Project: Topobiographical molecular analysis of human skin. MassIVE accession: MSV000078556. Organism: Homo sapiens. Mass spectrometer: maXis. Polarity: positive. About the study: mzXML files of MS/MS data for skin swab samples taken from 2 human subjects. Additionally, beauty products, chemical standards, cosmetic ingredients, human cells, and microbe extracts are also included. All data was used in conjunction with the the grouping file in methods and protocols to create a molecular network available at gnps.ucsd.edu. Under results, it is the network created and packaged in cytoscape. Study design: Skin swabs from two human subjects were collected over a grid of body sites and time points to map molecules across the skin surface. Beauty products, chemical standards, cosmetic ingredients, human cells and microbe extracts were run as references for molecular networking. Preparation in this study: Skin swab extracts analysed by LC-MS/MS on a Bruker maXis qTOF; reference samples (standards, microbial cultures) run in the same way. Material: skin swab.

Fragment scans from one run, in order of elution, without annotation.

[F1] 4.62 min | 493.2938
133.0995 [32], 149.8541 [33], 153.0200 [33], 261.1169 [51], 287.1681 [46],
329.2162 [36], 330.1728 [33], 335.1953 [33], 357.1620 [33], 407.6906 [33],
419.2405 [33], 425.2461 [38], 457.2545 [60], 491.2989 [100]

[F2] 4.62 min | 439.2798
107.0840 [44], 149.0957 [44], 178.9931 [46], 212.1677 [42], 243.1533 [44],
245.0789 [42], 245.1415 [61], 254.1252 [46], 323.2229 [56], 354.1325 [51],
383.2512 [46], 425.7628 [44], 436.2710 [100], 437.2493 [53]

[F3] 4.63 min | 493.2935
123.0814 [51], 132.1173 [46], 149.0957 [65], 181.0846 [44], 190.1117 [40],
191.1439 [54], 195.1142 [43], 203.1009 [44], 267.1462 [53], 407.2652 [44],
477.2836 [47], 477.3231 [47], 491.2572 [79], 491.2916 [100]

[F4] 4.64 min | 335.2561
147.1092 [40], 149.0586 [93], 150.0649 [100], 167.0692 [37], 193.0755 [38],
214.0717 [37], 223.1220 [35], 225.1073 [37], 244.1432 [41], 251.2051 [35],
276.0880 [40], 278.0770 [40], 294.1949 [35], 333.1019 [46]

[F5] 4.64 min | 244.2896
115.0747 [68], 117.0947 [65], 125.0924 [78], 153.0913 [76], 154.0670 [68],
171.1048 [73], 181.0766 [65], 183.1425 [62], 194.0797 [78], 226.1208 [100],
226.1854 [92], 226.2213 [65], 227.1583 [62], 237.0229 [68]

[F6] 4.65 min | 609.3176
227.1404 [64], 241.1052 [48], 267.1558 [53], 337.1043 [78], 349.1628 [81],
365.1350 [79], 549.2260 [88], 559.3632 [48], 571.3076 [62], 586.6717 [53],
599.7996 [50], 607.2643 [55], 607.3488 [48], 609.3160 [100]

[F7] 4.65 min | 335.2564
96.0536 [40], 106.0360 [63], 142.0746 [35], 150.0609 [100], 170.1232 [37],
175.1517 [37], 193.1585 [43], 199.1002 [43], 211.0975 [35], 232.1265 [41],
261.1072 [44], 262.1138 [35], 279.2320 [37], 289.1898 [41]

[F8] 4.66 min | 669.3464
154.0761 [72], 166.0326 [62], 177.0910 [72], 181.0954 [62], 185.1282 [72],
201.0857 [60], 207.1395 [68], 349.1739 [62], 365.1294 [100], 371.2113 [74],
534.0082 [64], 609.2430 [64], 610.2577 [64], 667.3345 [60]

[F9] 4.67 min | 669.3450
117.0696 [77], 129.0672 [59], 141.0721 [61], 159.1199 [50], 169.1005 [82],
170.1024 [100], 185.1312 [96], 199.1198 [55], 210.1367 [64], 216.1391 [50],
227.0606 [54], 228.1332 [57], 353.1903 [88], 609.2437 [61]

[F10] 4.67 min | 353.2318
125.0635 [26], 134.9270 [28], 136.0842 [27], 155.0805 [24], 180.0987 [24],
209.0454 [25], 247.1334 [25], 255.1150 [32], 262.0977 [29], 277.2177 [24],
317.2103 [24], 324.1422 [26], 351.1705 [42], 351.2154 [100]

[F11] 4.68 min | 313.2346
105.0337 [35], 133.1018 [6], 141.0904 [6], 149.0595 [100], 150.0664 [9],
155.1053 [6], 164.9992 [6], 167.1052 [13], 189.1096 [9], 213.1187 [6],
223.0597 [6], 233.1891 [9], 279.1961 [26], 280.1982 [7]

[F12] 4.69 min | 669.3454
141.0693 [96], 143.0838 [70], 154.0769 [85], 169.1015 [83], 185.1328 [79],
187.1163 [64], 196.1319 [64], 309.1438 [62], 310.1501 [62], 353.2091 [96],
355.1974 [62], 609.2523 [98], 667.2498 [62], 667.3408 [100]

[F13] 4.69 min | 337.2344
105.0304 [30], 109.1035 [18], 111.0413 [18], 113.0934 [26], 149.1005 [26],
163.0725 [19], 165.0886 [20], 191.1630 [19], 209.0773 [21], 251.1608 [19],
281.0688 [25], 302.2286 [22], 335.2206 [100], 337.2306 [52]

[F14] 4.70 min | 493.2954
114.0766 [60], 135.0802 [56], 156.0898 [53], 163.0639 [60], 171.1073 [56],
181.0510 [56], 205.1204 [58], 251.1631 [58], 275.0911 [53], 311.1313 [100],
337.0943 [87], 340.6628 [56], 477.2804 [58], 491.2648 [98]

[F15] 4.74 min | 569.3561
121.1000 [28], 125.1018 [30], 183.0995 [55], 226.0600 [28], 227.1245 [34],
245.1375 [38], 255.1786 [28], 275.1771 [33], 278.7605 [32], 288.2650 [30],
333.1673 [55], 337.1035 [34], 567.3209 [100], 569.3636 [97]

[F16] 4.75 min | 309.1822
107.0486 [45], 137.0591 [57], 147.0814 [51], 161.0598 [68], 162.0677 [88],
163.0732 [58], 178.0788 [46], 185.0952 [47], 235.0744 [66], 255.1021 [54],
267.1032 [56], 277.1230 [100], 289.1794 [54], 291.1945 [61]

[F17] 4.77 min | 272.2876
100.0764 [100], 124.1026 [42], 132.0785 [39], 155.1102 [39], 157.1042 [45],
164.0862 [35], 192.0878 [38], 193.0313 [35], 202.0877 [36], 224.0882 [36],
239.1242 [42], 239.9489 [35], 253.1214 [35], 254.2462 [68]

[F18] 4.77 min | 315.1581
105.0334 [24], 106.0370 [5], 107.0826 [4], 135.0610 [4], 149.0589 [100],
150.0623 [18], 163.1503 [4], 181.1555 [6], 221.0657 [4], 221.1264 [4],
237.1147 [4], 277.1784 [4], 279.2021 [6], 287.1478 [4]

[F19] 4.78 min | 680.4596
117.0022 [6], 121.1021 [9], 216.0193 [6], 247.1315 [7], 335.1843 [8],
337.1040 [54], 338.1087 [17], 353.2687 [7], 365.1372 [100], 366.1388 [25],
367.1449 [12], 473.2825 [8], 541.7268 [7], 659.3810 [7]

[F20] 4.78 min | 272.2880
92.0567 [25], 100.0753 [100], 121.1043 [32], 123.0793 [63], 125.0969 [29],
132.0808 [26], 137.0960 [31], 209.1896 [27], 237.1484 [43], 237.1842 [29],
245.1975 [26], 253.1152 [32], 254.2451 [53], 259.1160 [27]

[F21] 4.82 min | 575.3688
213.1125 [34], 227.1291 [36], 261.1099 [36], 262.1134 [17], 337.1046 [100],
338.1071 [18], 365.1339 [30], 383.2047 [27], 387.2022 [50], 401.2168 [47],
539.2850 [39], 540.2889 [16], 557.2932 [56], 558.2982 [15]

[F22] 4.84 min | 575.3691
227.1284 [61], 261.1093 [51], 337.1034 [100], 338.1056 [43], 365.1314 [25],
369.1891 [22], 387.1995 [67], 388.2061 [19], 401.2122 [16], 415.2310 [43],
539.2870 [51], 540.2858 [24], 557.2983 [43], 558.2961 [19]

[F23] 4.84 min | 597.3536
147.0802 [16], 149.0010 [15], 163.0716 [15], 227.1245 [21], 249.1013 [16],
298.1398 [15], 338.1062 [16], 351.1642 [16], 395.3526 [17], 551.3293 [16],
580.3128 [17], 595.3173 [27], 595.3456 [36], 597.3561 [100]

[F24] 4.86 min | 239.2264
95.0876 [10], 105.0331 [46], 109.1004 [8], 121.0999 [5], 123.0451 [6],
133.1018 [5], 135.1164 [7], 137.1331 [7], 155.1092 [6], 163.0745 [100],
163.0995 [5], 164.0789 [6], 211.2049 [42], 212.2093 [8]

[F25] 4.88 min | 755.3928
91.0580 [46], 115.0564 [47], 157.1038 [94], 167.0864 [66], 169.1030 [57],
183.1237 [56], 195.1158 [100], 208.1184 [64], 209.1292 [57], 227.1254 [50],
365.1380 [70], 395.1955 [70], 409.2216 [66], 455.2095 [63]

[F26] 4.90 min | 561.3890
125.0961 [25], 213.1121 [26], 227.1268 [32], 231.1199 [20], 355.2113 [23],
369.2270 [38], 370.2310 [15], 373.2216 [61], 387.2363 [28], 401.2155 [47],
415.2296 [27], 525.3044 [59], 526.3054 [20], 543.3171 [100]

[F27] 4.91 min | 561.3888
227.1266 [62], 245.1382 [17], 355.2111 [39], 356.2113 [17], 369.2296 [32],
373.2224 [93], 374.2233 [28], 387.2370 [64], 401.2182 [60], 415.2294 [26],
525.3036 [86], 526.3067 [20], 543.3161 [100], 544.3190 [37]

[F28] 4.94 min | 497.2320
147.1173 [8], 155.1127 [6], 181.1194 [9], 207.0727 [6], 237.1432 [8],
257.1928 [8], 261.1082 [100], 262.1140 [9], 337.1058 [17], 362.1286 [9],
458.3033 [8], 463.3318 [9], 495.2576 [11], 495.2974 [9]

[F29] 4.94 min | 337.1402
105.0334 [17], 105.0697 [36], 125.0968 [17], 151.1101 [18], 173.1341 [21],
178.1270 [18], 190.1199 [18], 211.0963 [19], 290.1406 [21], 303.1653 [18],
319.2295 [22], 322.2334 [18], 335.1798 [34], 335.2207 [100]

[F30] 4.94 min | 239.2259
95.0868 [7], 105.0333 [61], 106.0394 [7], 121.0999 [8], 123.0483 [7],
137.0973 [8], 141.0904 [8], 163.0750 [100], 164.0789 [21], 208.0982 [7],
211.0975 [7], 218.1048 [8], 221.1762 [7], 222.8073 [8]

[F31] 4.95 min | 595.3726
123.0785 [30], 131.0855 [24], 209.0761 [31], 259.1639 [29], 264.1003 [26],
275.0978 [23], 307.0906 [32], 331.7208 [25], 337.0990 [30], 403.2029 [27],
473.2263 [28], 557.3552 [40], 566.1660 [25], 593.3266 [100]

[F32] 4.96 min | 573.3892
123.0802 [18], 125.0924 [21], 227.1278 [26], 228.1272 [16], 245.1378 [25],
261.1085 [78], 337.1026 [100], 338.1079 [19], 365.1320 [47], 369.2301 [16],
385.2202 [24], 413.2148 [27], 555.3170 [92], 557.3210 [31]

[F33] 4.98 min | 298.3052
101.0605 [21], 105.0336 [20], 109.0966 [8], 149.0569 [8], 153.0890 [9],
163.0743 [100], 164.0793 [8], 195.1365 [8], 239.1617 [25], 242.0973 [9],
263.2397 [8], 266.1561 [8], 275.1540 [8], 281.1680 [8]

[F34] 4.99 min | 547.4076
217.1425 [14], 218.1477 [12], 227.1272 [17], 245.1371 [22], 313.1993 [17],
337.1041 [18], 359.2401 [31], 369.2283 [17], 371.2391 [14], 387.2369 [100],
388.2427 [23], 511.3301 [20], 529.3364 [94], 530.3397 [31]

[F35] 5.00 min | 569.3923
112.0830 [58], 125.0962 [76], 246.1480 [71], 267.1366 [62], 273.1820 [58],
304.1294 [64], 355.1670 [73], 381.2339 [100], 401.2571 [71], 412.2276 [64],
458.2907 [76], 549.3148 [67], 551.3159 [67], 567.3305 [69]

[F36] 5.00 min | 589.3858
125.0958 [18], 213.1132 [30], 227.1283 [55], 383.2058 [62], 384.2117 [16],
397.2198 [31], 401.2163 [100], 402.2191 [25], 415.2336 [75], 416.2330 [26],
553.2993 [80], 554.3033 [20], 571.3091 [73], 572.3120 [21]

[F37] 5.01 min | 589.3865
213.1117 [24], 227.1274 [53], 383.2070 [44], 384.2082 [15], 397.2200 [20],
401.2172 [100], 402.2175 [18], 415.2326 [39], 535.2908 [12], 553.3002 [58],
554.3036 [16], 571.3099 [55], 572.3147 [27], 573.3146 [7]

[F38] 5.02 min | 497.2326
133.0991 [15], 153.0889 [15], 201.1662 [14], 227.1344 [14], 233.1242 [16],
261.1099 [100], 262.1086 [24], 277.1495 [16], 295.2291 [14], 337.0998 [16],
349.2408 [16], 363.1765 [15], 482.3177 [15], 495.7183 [15]

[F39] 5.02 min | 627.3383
97.0304 [46], 125.0955 [71], 135.1118 [61], 197.0910 [46], 209.0466 [75],
227.0580 [100], 231.0508 [75], 245.0664 [71], 249.0653 [68], 263.0803 [81],
469.2484 [47], 593.3538 [47], 624.2901 [61], 624.3530 [61]

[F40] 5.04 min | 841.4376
145.1033 [61], 181.0996 [93], 213.1506 [61], 217.1254 [70], 219.1191 [61],
221.1309 [86], 263.1683 [66], 279.1765 [91], 339.1938 [73], 421.1957 [66],
541.2436 [100], 837.3951 [68], 839.3405 [66], 839.4334 [77]

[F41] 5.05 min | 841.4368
103.0538 [98], 131.0813 [64], 143.0854 [78], 145.1008 [55], 193.1037 [56],
209.1336 [73], 339.1956 [78], 361.1746 [58], 421.1944 [64], 481.2201 [100],
542.2360 [95], 621.8516 [58], 781.3183 [65], 839.4608 [56]

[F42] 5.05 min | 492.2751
105.0338 [42], 117.0913 [25], 149.0229 [13], 149.0592 [100], 150.0618 [15],
193.0844 [36], 194.0894 [9], 211.0969 [7], 265.1072 [15], 334.1005 [6],
341.1024 [45], 342.1013 [12], 399.1392 [9], 475.1938 [7]

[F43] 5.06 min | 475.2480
105.0323 [37], 117.0912 [27], 149.0588 [100], 150.0617 [12], 155.0904 [11],
193.0835 [35], 207.0728 [10], 305.2051 [10], 308.1716 [10], 319.1750 [10],
320.1431 [14], 320.2451 [11], 400.1466 [11], 411.3116 [10]

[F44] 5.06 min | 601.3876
123.0797 [22], 155.0855 [15], 227.1289 [64], 229.1373 [14], 261.1091 [19],
323.1250 [14], 365.1372 [93], 366.1371 [17], 397.2184 [26], 413.2154 [90],
414.2201 [27], 415.2284 [38], 583.3117 [100], 584.3186 [40]

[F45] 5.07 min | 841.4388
145.1015 [61], 161.0946 [50], 169.1014 [48], 221.1327 [80], 223.1402 [100],
279.1727 [80], 280.1794 [77], 339.1936 [68], 361.1750 [57], 481.2228 [58],
541.2430 [83], 601.2606 [52], 838.4171 [70], 839.3903 [55]

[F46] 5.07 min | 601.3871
121.0976 [16], 123.0807 [17], 213.1090 [15], 227.1263 [41], 261.1068 [39],
365.1352 [100], 397.2223 [29], 398.2175 [21], 413.2165 [76], 414.2200 [14],
415.2265 [20], 583.3085 [98], 585.3107 [22], 586.3164 [16]

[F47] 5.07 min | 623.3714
191.0420 [67], 243.1623 [72], 263.1220 [69], 281.1220 [67], 305.1786 [78],
311.2013 [69], 337.1101 [100], 398.6960 [72], 442.2424 [67], 474.2083 [69],
520.2408 [69], 607.3477 [92], 621.3248 [86], 621.3776 [89]

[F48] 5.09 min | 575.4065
97.1000 [18], 125.0956 [16], 227.1267 [55], 245.1371 [29], 337.1018 [63],
369.2243 [50], 387.2375 [100], 388.2383 [17], 415.2312 [51], 416.2375 [15],
539.3236 [36], 540.3261 [17], 557.3318 [68], 558.3304 [29]

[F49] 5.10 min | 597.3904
97.0989 [12], 111.0782 [17], 125.0968 [39], 165.0170 [12], 171.0396 [12],
201.1052 [12], 227.1302 [30], 388.2256 [17], 413.2167 [14], 417.2412 [18],
471.2687 [12], 541.3068 [15], 565.3001 [16], 595.3442 [100]

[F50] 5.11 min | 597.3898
125.0963 [19], 128.1146 [14], 193.0693 [14], 227.1259 [17], 263.0803 [18],
281.1755 [15], 369.2029 [20], 399.2403 [15], 409.2152 [22], 413.2174 [22],
563.3183 [18], 565.3068 [15], 594.3375 [14], 595.3419 [100]

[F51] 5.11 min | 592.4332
125.0952 [33], 227.1261 [59], 245.1414 [19], 369.2263 [32], 370.2335 [17],
387.2359 [100], 388.2404 [33], 399.2343 [26], 415.2315 [51], 539.3182 [37],
540.3240 [15], 557.3315 [71], 558.3303 [25], 575.3376 [22]

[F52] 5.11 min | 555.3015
117.0695 [38], 131.0848 [49], 145.1042 [41], 173.1263 [42], 227.1301 [100],
321.1078 [41], 337.1026 [46], 338.1190 [29], 369.2321 [30], 399.2340 [38],
495.2253 [56], 521.3472 [33], 537.3422 [61], 553.3356 [33]

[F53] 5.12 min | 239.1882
105.0343 [27], 106.0373 [5], 111.1209 [4], 123.0427 [6], 130.9999 [4],
139.1066 [4], 149.1345 [3], 163.0749 [100], 164.0765 [8], 168.1012 [4],
177.0380 [4], 177.1254 [3], 219.1131 [4], 237.1478 [4]

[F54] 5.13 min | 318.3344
149.0541 [19], 150.0630 [31], 177.0930 [19], 199.0756 [23], 252.2674 [18],
261.1855 [18], 264.2638 [18], 280.2594 [14], 282.2785 [60], 283.2818 [43],
284.2878 [20], 300.2883 [86], 301.2906 [26], 316.3190 [100]

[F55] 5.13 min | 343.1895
105.0331 [40], 105.0711 [4], 106.0339 [9], 115.1216 [5], 137.0647 [5],
159.1199 [6], 163.0748 [100], 164.0749 [18], 213.1127 [6], 215.1318 [4],
227.1203 [7], 227.1642 [4], 291.2014 [4], 307.2177 [5]

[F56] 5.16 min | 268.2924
97.1028 [100], 105.0344 [75], 109.0599 [89], 115.0598 [75], 125.0951 [89],
138.0978 [75], 149.0981 [75], 151.1136 [75], 178.0554 [82], 195.0753 [89],
212.1648 [79], 236.0932 [86], 251.1294 [79], 266.1422 [93]

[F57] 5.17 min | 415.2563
91.0566 [17], 94.0436 [11], 107.0870 [21], 115.0534 [11], 119.0853 [100],
120.0898 [30], 135.0806 [49], 147.1140 [11], 254.1082 [12], 281.1362 [16],
298.2188 [11], 334.1586 [13], 379.2487 [17], 401.2154 [13]

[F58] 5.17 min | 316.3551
105.0330 [33], 106.0353 [13], 133.0949 [6], 149.0604 [100], 150.0607 [20],
165.1278 [7], 177.0513 [6], 195.0392 [6], 249.0699 [5], 261.2265 [7],
269.2690 [5], 279.2339 [33], 280.2325 [7], 314.3250 [7]

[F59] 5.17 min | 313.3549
91.0580 [7], 105.0320 [35], 147.1189 [12], 149.0590 [100], 150.0614 [10],
151.1419 [10], 163.1122 [8], 268.2639 [18], 269.2741 [7], 277.2195 [24],
278.2173 [12], 279.2320 [29], 295.2275 [22], 296.2290 [7]

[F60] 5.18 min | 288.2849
106.0862 [100], 107.0910 [4], 127.0950 [2], 149.1345 [2], 183.1752 [3],
184.1761 [3], 227.2001 [54], 228.2039 [16], 229.2083 [2], 270.2418 [12],
271.2476 [4], 272.2539 [2]

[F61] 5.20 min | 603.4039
107.0852 [8], 125.0962 [23], 227.1277 [42], 228.1327 [15], 365.1357 [28],
397.2219 [47], 398.2283 [17], 415.2324 [100], 416.2332 [20], 549.3038 [11],
567.3156 [49], 568.3189 [15], 585.3273 [42], 586.3278 [22]

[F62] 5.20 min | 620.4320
125.0965 [33], 171.1026 [24], 227.1268 [57], 228.1302 [19], 337.1003 [62],
365.1356 [24], 397.2212 [26], 415.2319 [100], 416.2376 [31], 567.3140 [54],
568.3211 [21], 585.3281 [44], 586.3308 [19], 603.3368 [23]

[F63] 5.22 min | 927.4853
129.0666 [56], 131.0853 [49], 137.0949 [49], 141.0708 [58], 193.1019 [63],
207.1179 [73], 234.1316 [50], 247.1492 [62], 305.1902 [100], 507.2321 [82],
567.2530 [65], 627.2767 [98], 747.3157 [49], 923.4433 [58]

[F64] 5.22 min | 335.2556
105.0318 [72], 107.0387 [37], 110.9742 [40], 124.0870 [37], 125.0946 [42],
149.0596 [100], 149.0980 [45], 150.0614 [97], 195.1002 [40], 312.1526 [38],
319.2210 [48], 333.1634 [38], 333.2143 [42], 333.6680 [38]

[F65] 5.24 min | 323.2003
115.0545 [7], 131.0909 [4], 133.0645 [9], 176.0830 [11], 182.0677 [4],
230.1255 [5], 256.1097 [5], 259.1692 [17], 260.1677 [7], 277.2154 [6],
281.1136 [5], 304.1949 [6], 321.1103 [100], 321.2016 [26]

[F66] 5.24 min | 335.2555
105.0341 [37], 109.0619 [46], 139.1136 [42], 149.0571 [77], 150.0614 [100],
151.0929 [44], 153.1257 [37], 165.0962 [46], 181.0604 [37], 191.0942 [40],
213.0807 [39], 224.1357 [40], 301.1925 [42], 333.1943 [63]

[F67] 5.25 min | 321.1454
97.0656 [42], 125.0212 [46], 169.0977 [50], 172.0944 [52], 176.0790 [100],
186.1086 [48], 203.1047 [50], 204.9893 [50], 235.0769 [48], 236.0595 [54],
259.1685 [88], 259.1990 [44], 263.0755 [72], 319.2234 [76]

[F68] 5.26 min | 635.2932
107.0846 [8], 128.0605 [12], 199.1494 [10], 215.1434 [8], 259.1688 [16],
321.1098 [100], 321.1762 [8], 321.2007 [11], 322.1124 [28], 337.1061 [26],
338.1135 [9], 379.2174 [9], 559.2747 [19], 633.3572 [11]

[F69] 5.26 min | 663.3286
229.1573 [10], 321.1094 [100], 321.1992 [13], 322.1136 [28], 323.1101 [10],
353.0705 [11], 356.1030 [11], 365.1358 [48], 366.1367 [29], 387.2335 [13],
591.3491 [11], 646.4228 [11], 661.3619 [12], 663.3385 [20]

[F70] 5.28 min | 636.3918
171.1133 [9], 199.1483 [52], 259.1691 [100], 260.1722 [19], 319.1900 [62],
321.1107 [33], 379.2133 [14], 397.2193 [17], 499.2527 [29], 500.2532 [9],
559.2745 [88], 560.2797 [32], 561.2816 [11], 633.3613 [11]

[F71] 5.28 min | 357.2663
105.0322 [20], 119.0498 [9], 127.1116 [10], 141.1281 [6], 155.1077 [6],
157.0876 [9], 163.0746 [100], 175.0990 [6], 213.0460 [6], 220.0204 [6],
220.1178 [6], 245.1133 [6], 301.1891 [6], 355.2780 [7]

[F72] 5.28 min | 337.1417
123.0858 [6], 141.0124 [7], 141.0927 [7], 145.0474 [6], 150.9805 [6],
167.1025 [6], 195.0891 [7], 205.1289 [7], 231.1254 [6], 235.1257 [7],
245.1569 [6], 272.1444 [6], 323.0761 [6], 335.2185 [100]

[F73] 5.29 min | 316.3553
105.0334 [31], 106.0353 [10], 106.0863 [19], 149.0592 [100], 150.0617 [17],
155.1074 [8], 255.2303 [52], 256.2350 [23], 281.2054 [6], 298.3080 [6],
314.2867 [6]

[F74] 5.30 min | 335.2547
93.0551 [39], 149.0602 [66], 150.0608 [100], 151.0640 [37], 163.0791 [34],
173.0974 [34], 194.9836 [37], 195.1006 [34], 205.0378 [35], 229.0800 [39],
281.2554 [37], 292.2643 [37], 315.2585 [35], 333.2030 [68]

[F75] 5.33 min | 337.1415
114.0979 [9], 160.0945 [10], 163.1402 [9], 167.1078 [11], 171.1490 [9],
177.0884 [8], 187.0375 [10], 204.0541 [8], 238.0709 [10], 245.1508 [9],
257.9843 [8], 268.9365 [9], 305.2086 [8], 335.2180 [100]

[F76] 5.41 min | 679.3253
131.0795 [3], 149.0567 [4], 153.1306 [3], 188.0121 [3], 267.0811 [3],
334.7148 [3], 337.1035 [41], 338.1087 [14], 339.1095 [4], 365.1355 [100],
366.1389 [23], 367.1456 [4], 522.7881 [3], 677.4300 [3]

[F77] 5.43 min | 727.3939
95.0895 [37], 121.0992 [42], 143.0866 [49], 145.1012 [66], 157.1006 [42],
184.1284 [54], 225.1610 [86], 245.1412 [37], 287.1048 [55], 392.1646 [39],
411.2341 [78], 429.1371 [40], 434.0680 [100], 725.2947 [39]

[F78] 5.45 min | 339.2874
105.0335 [3], 163.0752 [6], 337.1042 [100]

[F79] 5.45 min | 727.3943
141.0664 [20], 143.0840 [38], 159.1153 [20], 171.1131 [29], 183.1111 [21],
184.1204 [23], 197.1280 [21], 225.1635 [45], 226.1677 [21], 411.2334 [100],
412.2384 [20], 427.2124 [22], 646.3046 [20], 647.3241 [20]

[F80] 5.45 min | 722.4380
121.1010 [14], 131.0844 [22], 143.0866 [18], 168.0909 [18], 225.1639 [23],
285.1841 [34], 345.2033 [50], 405.2263 [25], 406.2327 [17], 411.2356 [21],
412.2387 [15], 465.2515 [16], 645.3129 [100], 646.3172 [30]

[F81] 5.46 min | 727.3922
105.0691 [66], 107.0491 [72], 117.0680 [65], 129.0677 [78], 131.0839 [100],
143.0835 [89], 169.1044 [82], 197.1311 [65], 225.1646 [98], 285.1863 [88],
397.2248 [66], 647.3163 [69], 676.4103 [62], 727.3983 [86]

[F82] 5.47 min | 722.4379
95.0850 [23], 145.1033 [27], 155.0846 [40], 169.1020 [36], 183.1181 [24],
225.1596 [39], 285.1820 [47], 345.2068 [63], 406.2227 [35], 465.2459 [24],
525.2681 [26], 645.3131 [100], 646.3176 [45], 647.3307 [23]

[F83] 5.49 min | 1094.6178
117.0684 [43], 131.0840 [100], 143.0871 [71], 167.0860 [98], 195.1114 [63],
197.1295 [47], 251.1514 [60], 417.2372 [98], 619.2905 [46], 679.3148 [43],
739.3347 [86], 799.3525 [49], 859.3712 [97], 919.3933 [51]

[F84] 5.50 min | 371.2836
109.1035 [13], 125.0955 [83], 127.1114 [66], 143.1077 [13], 149.0595 [18],
171.1026 [100], 189.1110 [56], 190.1134 [28], 227.1278 [46], 282.2533 [14],
293.2338 [22], 318.2520 [13], 319.1060 [14], 328.3687 [13]

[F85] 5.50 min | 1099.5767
167.0840 [35], 169.1023 [34], 207.1141 [40], 357.2255 [46], 477.2657 [38],
679.3036 [60], 680.3047 [44], 739.3287 [86], 799.3478 [100], 800.3651 [62],
859.3688 [53], 919.3882 [82], 920.3918 [34], 979.4009 [35]

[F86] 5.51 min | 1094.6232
143.0835 [73], 169.1009 [69], 171.1142 [58], 181.1006 [57], 195.1177 [90],
207.1184 [70], 299.1868 [63], 357.2233 [79], 417.2405 [100], 477.2643 [71],
739.3328 [55], 859.3721 [73], 919.3820 [83], 1018.4564 [65]

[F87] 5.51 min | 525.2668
145.1016 [57], 231.1792 [57], 269.1418 [61], 319.2246 [100], 324.1777 [57],
334.2057 [66], 357.1656 [57], 358.8132 [61], 360.2789 [61], 372.2230 [59],
402.1773 [59], 408.7227 [57], 507.3508 [80], 523.3463 [73]

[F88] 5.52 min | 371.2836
97.1030 [14], 107.0840 [20], 125.0958 [100], 127.1118 [87], 143.1066 [20],
149.0591 [24], 154.0893 [14], 171.1008 [81], 179.1022 [15], 189.1118 [55],
227.1271 [83], 228.1296 [38], 279.2317 [17], 369.2638 [18]

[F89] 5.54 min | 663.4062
97.1009 [26], 129.0661 [25], 221.0895 [24], 226.1646 [25], 249.1067 [23],
323.1872 [25], 337.1073 [52], 349.1950 [100], 350.1983 [30], 365.1361 [31],
430.2759 [26], 625.3509 [36], 627.3523 [26], 646.3677 [25]

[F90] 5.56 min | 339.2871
99.0818 [3], 101.0607 [3], 105.0314 [3], 135.0795 [3], 161.1427 [3],
163.0747 [5], 193.1750 [3], 246.2259 [3], 255.0991 [3], 307.1916 [3],
317.1926 [3], 337.1047 [100], 337.1880 [3], 337.2358 [11]

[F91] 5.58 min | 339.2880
105.0345 [3], 113.9641 [3], 135.1118 [2], 138.1328 [2], 152.1212 [2],
163.0766 [4], 245.2286 [2], 279.2331 [5], 299.1569 [3], 321.2468 [3],
323.1084 [3], 337.1038 [100], 337.2025 [2], 337.7554 [2]
